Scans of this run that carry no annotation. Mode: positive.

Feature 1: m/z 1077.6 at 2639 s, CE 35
403.3 7
421.4 45
423.3 9
439.2 61
457.1 22
553.3 12
571.2 16
579.4 16
588.8 19
596.7 10
597.4 36
615.1 100
633.1 11
729.1 7
747.1 8
764.9 35
783.1 9
945.1 47

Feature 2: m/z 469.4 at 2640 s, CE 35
235.2 94
380.5 31
381.7 86
382.5 100
419.5 28
425.0 91
427.0 72
428.8 25
432.0 34
446.1 34
450.3 35
451.3 51
452.1 87
452.9 30
453.8 44
458.9 35
459.7 31
460.7 41

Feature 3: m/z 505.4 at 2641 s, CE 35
255.8 8
271.2 100
311.2 11
329.3 14
370.2 8
416.0 8
417.3 9
420.2 9
439.8 10
457.7 12
459.1 55
460.2 12
461.2 14
469.1 11
486.4 30
487.3 30
488.2 13
495.9 9

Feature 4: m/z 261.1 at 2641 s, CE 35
98.0 84
140.1 20
144.1 7
162.2 6
201.2 6
204.2 6
205.1 9
214.2 8
215.1 6
219.0 26
219.9 11
221.0 15
239.1 9
239.8 8
242.2 30
243.4 6
244.2 13
261.2 100

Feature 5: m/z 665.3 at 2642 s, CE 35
450.2 9
476.2 10
494.0 30
495.0 5
508.1 16
509.3 5
573.2 7
605.2 23
606.1 8
615.2 15
616.3 6
629.0 10
633.1 100
634.2 34
647.0 28
648.1 5

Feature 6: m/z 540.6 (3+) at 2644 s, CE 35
491.3 19
497.9 8
509.7 16
525.7 9
679.8 6
680.5 5
736.3 100
736.9 90

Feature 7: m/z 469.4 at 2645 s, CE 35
235.2 100
271.0 16
381.3 22
382.3 27
422.0 17
424.3 20
425.3 17
426.4 27
427.0 25
428.1 20
432.4 19
433.1 16
450.0 26
451.1 49
452.1 47
453.0 35
459.0 33
460.4 22

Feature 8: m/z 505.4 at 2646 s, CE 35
255.0 6
256.2 7
271.3 100
310.7 8
374.1 6
433.0 8
438.0 8
457.9 9
459.1 42
460.2 19
461.3 12
462.6 9
474.3 6
486.2 20
487.1 16
487.9 11
488.6 10
495.5 11

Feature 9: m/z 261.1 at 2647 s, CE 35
98.0 100
99.2 7
126.1 7
139.9 6
144.2 6
186.0 9
203.0 5
204.2 10
215.0 6
218.9 22
220.0 11
220.9 8
232.1 7
239.1 5
242.1 26
243.2 11
244.2 7
261.2 98

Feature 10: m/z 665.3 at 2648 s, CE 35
450.3 9
476.1 12
494.0 34
495.0 6
508.1 20
509.1 6
573.2 9
597.3 4
605.1 23
606.1 7
615.2 16
616.3 4
629.1 9
633.2 100
634.3 29
647.1 28

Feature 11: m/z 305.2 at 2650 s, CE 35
145.0 10
216.6 13
248.9 8
259.0 16
260.0 19
262.4 7
263.4 10
265.2 8
270.2 7
275.9 8
282.9 12
284.2 9
286.3 14
287.2 24
288.3 20
289.1 100
294.4 7
305.3 13

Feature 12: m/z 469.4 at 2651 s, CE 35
235.1 69
297.2 37
380.6 32
381.9 20
407.1 30
422.3 19
423.2 24
424.2 36
427.0 71
429.0 23
433.0 21
434.2 19
447.4 20
451.2 39
451.9 50
452.8 100
453.7 30
459.1 35

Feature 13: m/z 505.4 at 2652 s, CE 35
271.3 100
329.3 8
416.3 6
417.2 5
437.6 6
443.4 7
444.8 9
446.2 7
459.2 34
460.0 7
463.1 7
469.0 7
475.8 6
486.0 17
487.0 19
488.2 20
493.7 6
494.9 11

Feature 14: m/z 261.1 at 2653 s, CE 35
98.0 100
126.1 6
139.9 18
144.1 7
204.2 9
214.1 6
215.1 15
217.3 8
218.2 6
218.9 22
219.9 13
221.0 10
239.3 10
240.1 10
242.1 38
243.1 15
244.1 23
261.2 99

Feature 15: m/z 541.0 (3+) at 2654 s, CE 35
491.3 13
510.1 7
736.6 100
737.5 17

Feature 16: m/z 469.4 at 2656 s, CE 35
235.1 100
297.1 15
365.9 15
380.5 19
381.4 52
382.3 15
425.0 29
427.1 35
428.5 14
433.7 15
444.8 16
450.2 33
451.2 50
452.1 35
453.1 27
454.0 19
458.9 19
460.3 20

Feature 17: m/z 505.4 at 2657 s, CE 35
271.3 100
329.3 9
416.1 7
438.3 11
443.7 8
458.2 10
459.2 43
460.1 18
462.8 10
463.6 9
464.7 9
466.4 9
472.0 8
485.7 7
486.4 16
487.3 10
488.5 13
495.0 15

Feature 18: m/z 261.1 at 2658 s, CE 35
98.1 98
99.0 7
122.2 7
123.9 5
140.2 11
144.2 6
188.1 7
204.4 15
216.0 7
218.8 25
220.1 12
221.0 13
224.2 7
240.6 14
242.1 30
243.1 16
244.2 9
261.3 100

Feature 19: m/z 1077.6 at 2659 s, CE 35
339.2 39
421.3 54
439.3 42
569.5 27
579.3 31
597.3 74
615.1 100
764.9 86
783.1 28
810.3 49
827.2 28
916.5 31
951.7 30
971.4 39
1044.3 35
1046.1 47
1056.0 51
1057.1 37

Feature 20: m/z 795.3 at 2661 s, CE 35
601.2 47
602.3 11
633.1 59
634.2 4
640.2 7
672.2 19
673.2 7
763.2 100
764.3 29

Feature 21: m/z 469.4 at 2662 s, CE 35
235.3 89
297.1 38
344.3 35
370.7 32
380.2 39
381.0 52
381.8 79
417.1 30
425.1 33
427.4 33
447.5 31
450.0 46
451.0 67
452.3 100
453.5 61
458.1 36
460.0 74
460.8 49

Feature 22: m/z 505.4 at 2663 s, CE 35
238.1 8
271.3 100
329.1 7
345.3 7
370.8 6
416.3 6
417.2 7
431.4 5
446.7 4
458.3 6
459.3 23
460.3 6
462.1 6
469.2 5
486.1 19
487.1 11
488.2 6
489.1 5

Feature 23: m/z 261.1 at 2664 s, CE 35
98.0 72
99.1 8
140.1 11
144.1 6
185.2 4
186.0 5
204.2 8
214.2 5
215.1 11
217.1 7
218.9 10
219.9 4
221.1 9
240.3 6
242.1 29
243.2 17
244.2 8
261.1 100

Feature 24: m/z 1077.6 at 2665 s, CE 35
438.9 29
597.3 34
615.2 61
738.2 28
764.7 31
783.0 44
810.8 100
811.6 34
930.8 33
944.4 24
949.1 35
971.8 35
986.8 58
1004.4 42
1053.2 63
1056.9 66
1058.1 55
1059.2 31

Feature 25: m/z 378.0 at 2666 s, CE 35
308.0 4
309.1 20
310.0 100
311.0 14

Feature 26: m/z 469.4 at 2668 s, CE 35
235.2 100
297.1 17
381.0 34
382.0 42
387.2 40
422.0 26
424.1 18
425.0 29
426.7 31
428.7 30
447.9 17
449.0 17
450.2 22
451.1 38
452.2 34
453.3 37
459.8 17
460.4 26

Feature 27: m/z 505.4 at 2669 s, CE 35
270.7 16
271.3 100
327.2 7
328.2 16
329.4 11
423.4 6
431.3 6
437.9 6
440.1 7
446.3 6
459.3 23
460.2 8
462.2 7
465.9 6
486.1 13
487.1 14
488.1 10
494.8 7

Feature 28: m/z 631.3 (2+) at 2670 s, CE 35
290.2 5
299.2 7
380.0 6
381.0 5
387.0 20
395.9 10
461.9 6
467.9 22
468.9 17
477.0 100
549.9 45
557.9 51
597.1 6
599.2 7
615.1 12
777.2 20
791.0 13
953.0 46

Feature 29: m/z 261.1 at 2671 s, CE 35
98.0 79
99.2 6
140.2 8
162.3 6
186.0 10
204.2 15
215.0 14
217.2 10
219.0 15
220.1 12
221.0 7
232.2 6
239.4 7
240.4 8
242.2 36
243.2 10
244.2 14
261.2 100

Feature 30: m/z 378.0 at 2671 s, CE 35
308.0 5
309.0 14
309.9 100
310.9 13

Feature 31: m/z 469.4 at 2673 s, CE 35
235.3 100
297.2 7
320.5 7
381.1 8
387.3 9
416.2 9
423.0 15
424.1 8
425.2 17
426.9 9
428.0 13
450.8 27
451.8 33
453.2 18
455.1 21
456.0 31
458.8 15
460.0 20

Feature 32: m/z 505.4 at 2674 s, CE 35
238.1 26
271.2 100
324.2 6
329.3 20
389.3 5
407.3 5
438.1 5
459.1 23
460.2 9
462.1 5
463.2 5
466.7 5
469.7 5
486.2 14
487.1 21
488.9 8
494.6 7

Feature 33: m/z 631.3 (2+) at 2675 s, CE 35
299.1 7
309.1 4
381.0 5
386.9 19
396.0 11
461.9 10
467.9 26
469.0 15
477.1 100
549.8 48
550.6 4
557.9 48
558.6 7
597.0 5
615.1 13
777.1 26
791.1 12
952.9 41

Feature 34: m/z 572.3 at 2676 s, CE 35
230.9 55
248.9 28
260.9 8
302.8 24
320.7 9
342.9 24
360.8 41
371.0 10
388.9 62
390.0 6
406.9 91
407.9 7
424.8 85
506.0 9
541.6 100
542.5 13
543.5 6
561.5 10

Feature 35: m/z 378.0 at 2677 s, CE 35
308.1 6
309.0 17
310.0 100
310.9 14

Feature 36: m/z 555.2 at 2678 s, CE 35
426.0 55
456.8 24
468.3 31
473.9 33
480.9 27
506.1 25
510.2 26
511.2 59
518.8 30
529.9 26
533.8 68
536.1 42
538.2 54
538.9 30
541.8 49
542.9 51
547.4 100
548.0 72

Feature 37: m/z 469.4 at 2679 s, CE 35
151.0 29
235.3 98
305.1 45
306.1 100
371.7 22
381.1 28
382.0 15
382.8 14
387.3 44
407.7 17
423.0 17
425.0 27
449.6 24
450.5 24
451.2 40
452.3 36
453.2 51
455.2 72

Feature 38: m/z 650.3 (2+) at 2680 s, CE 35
399.4 31
408.2 31
481.0 83
526.0 33
538.4 34
541.0 93
553.3 57
568.3 50
577.3 67
619.3 28
797.2 33
815.2 28
991.3 43
992.3 32
1019.1 39
1135.1 42
1153.3 100
1154.4 54

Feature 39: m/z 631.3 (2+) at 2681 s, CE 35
299.1 19
379.9 21
381.1 14
387.0 52
388.8 18
396.0 20
462.0 25
467.9 87
469.0 40
476.9 97
540.9 12
549.9 80
558.0 40
597.0 16
615.0 37
777.0 100
791.0 28
953.0 70

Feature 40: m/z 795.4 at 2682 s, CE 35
601.2 34
602.1 8
633.1 42
640.2 15
641.3 4
672.2 43
673.2 8
761.2 6
762.6 13
763.2 100
764.3 30

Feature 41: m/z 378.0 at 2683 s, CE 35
309.2 25
310.0 100
311.0 11

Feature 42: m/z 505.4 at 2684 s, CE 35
238.0 12
271.1 100
329.2 77
330.3 12
407.4 11
417.4 11
435.7 11
444.2 13
459.1 37
460.1 9
480.9 8
482.1 10
486.0 25
487.2 22
488.3 19
489.2 20
494.3 11
495.4 11

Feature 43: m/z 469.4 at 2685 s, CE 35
151.1 34
152.2 15
235.2 43
288.1 25
305.2 41
306.1 100
307.2 12
372.7 15
380.3 14
381.3 16
382.4 26
426.9 11
449.9 17
451.1 13
452.4 45
453.3 93
454.2 21
459.4 14

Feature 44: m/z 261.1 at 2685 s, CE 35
98.1 100
126.0 9
140.1 16
162.3 7
186.1 7
204.2 17
206.6 6
215.0 9
217.0 7
219.0 15
220.0 7
221.1 15
241.3 7
242.2 36
243.2 15
244.3 7
251.4 7
261.3 72

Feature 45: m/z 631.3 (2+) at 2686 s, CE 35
290.1 18
299.0 21
379.9 16
381.0 17
386.9 40
395.8 19
461.8 26
467.9 100
469.0 40
477.0 76
541.0 17
549.9 88
557.9 29
599.1 23
615.2 29
777.0 84
790.9 28
953.1 65

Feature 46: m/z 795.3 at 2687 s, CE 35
601.2 12
602.3 4
633.1 11
640.2 5
672.2 12
763.2 100
764.3 34

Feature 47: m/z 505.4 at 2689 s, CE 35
271.3 100
324.9 8
329.3 30
407.1 11
417.1 7
418.4 7
425.1 7
458.4 8
459.1 35
460.0 12
479.9 7
481.0 15
482.1 14
483.9 7
485.9 22
487.0 17
488.4 11
496.1 8

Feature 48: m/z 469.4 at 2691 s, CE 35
235.2 88
305.4 38
306.2 62
381.5 99
382.2 55
386.4 46
406.5 43
417.3 100
425.0 40
427.1 54
428.6 57
444.8 40
447.5 40
450.3 38
451.4 72
452.2 84
453.3 76
459.3 69

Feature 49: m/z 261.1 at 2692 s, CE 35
98.1 100
100.2 7
126.0 6
140.2 7
144.1 15
204.3 14
215.0 10
218.9 29
220.0 8
221.0 12
237.7 7
238.8 10
240.6 10
242.2 38
243.1 27
244.1 13
245.5 7
261.2 91

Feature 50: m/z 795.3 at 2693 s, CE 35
601.2 10
633.1 7
672.2 7
763.3 100
764.3 32

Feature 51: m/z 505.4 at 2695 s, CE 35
271.2 100
329.3 20
342.2 5
389.9 5
459.3 25
460.2 5
461.3 8
462.7 7
464.0 6
469.4 5
481.2 9
482.3 11
484.6 5
485.6 7
486.4 10
487.2 12
488.1 8
489.1 6

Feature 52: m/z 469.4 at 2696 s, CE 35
235.3 100
297.1 30
380.4 33
381.4 46
382.2 35
386.5 64
406.7 37
417.4 89
423.9 35
425.0 56
427.1 58
428.9 41
432.0 51
450.1 61
451.1 43
452.0 76
453.0 48
459.0 74

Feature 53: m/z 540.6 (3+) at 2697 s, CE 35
491.4 13
509.7 9
525.6 7
736.5 100
737.5 9

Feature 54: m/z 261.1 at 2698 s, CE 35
98.1 100
99.1 6
122.1 5
126.0 5
140.2 6
144.0 5
162.0 4
186.1 6
214.1 6
218.2 5
219.1 12
219.9 16
221.2 9
242.2 16
243.3 8
244.4 14
245.3 4
261.1 76

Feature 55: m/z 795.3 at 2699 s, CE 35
601.2 15
602.3 5
633.1 9
672.1 8
763.2 100
764.3 32

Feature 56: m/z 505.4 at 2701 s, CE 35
271.2 100
329.2 12
342.3 6
372.3 5
391.2 6
415.4 15
429.2 5
438.0 9
459.2 27
460.3 8
469.1 6
480.6 6
482.3 5
486.3 13
487.0 14
488.4 8
489.4 6
495.8 16

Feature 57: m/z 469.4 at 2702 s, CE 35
235.2 100
297.3 21
381.2 56
382.2 22
387.1 21
407.0 17
425.1 31
426.5 23
427.3 20
429.5 34
433.3 18
444.6 21
450.2 34
451.1 42
452.2 39
453.2 32
459.0 31
459.9 19

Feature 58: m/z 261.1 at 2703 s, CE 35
98.0 75
99.0 10
126.0 11
140.1 10
144.1 6
162.1 4
204.2 12
215.0 6
216.1 5
217.0 5
218.8 22
220.1 8
221.1 6
240.4 5
242.1 30
243.2 8
244.2 15
261.2 100

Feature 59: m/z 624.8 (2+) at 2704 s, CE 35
315.2 16
379.9 20
387.0 40
396.1 16
411.3 19
440.1 13
461.7 14
468.0 100
476.8 48
543.1 58
558.0 18
578.8 26
605.1 15
606.2 20
607.1 45
608.2 26
777.1 17
952.9 23

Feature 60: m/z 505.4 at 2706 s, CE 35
271.2 100
329.1 29
406.0 9
416.4 8
417.1 7
419.0 7
444.9 7
459.1 40
460.2 10
461.1 6
468.0 7
475.2 8
482.0 14
483.1 12
487.0 22
487.9 19
489.2 9
495.4 10

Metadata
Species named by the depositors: Lotus japonicus
MS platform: LTQ-FT (Thermo Fisher Scientific)
Run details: organism: Lotus japonicus; ecotype: MG-20; tissue: leaf
Project: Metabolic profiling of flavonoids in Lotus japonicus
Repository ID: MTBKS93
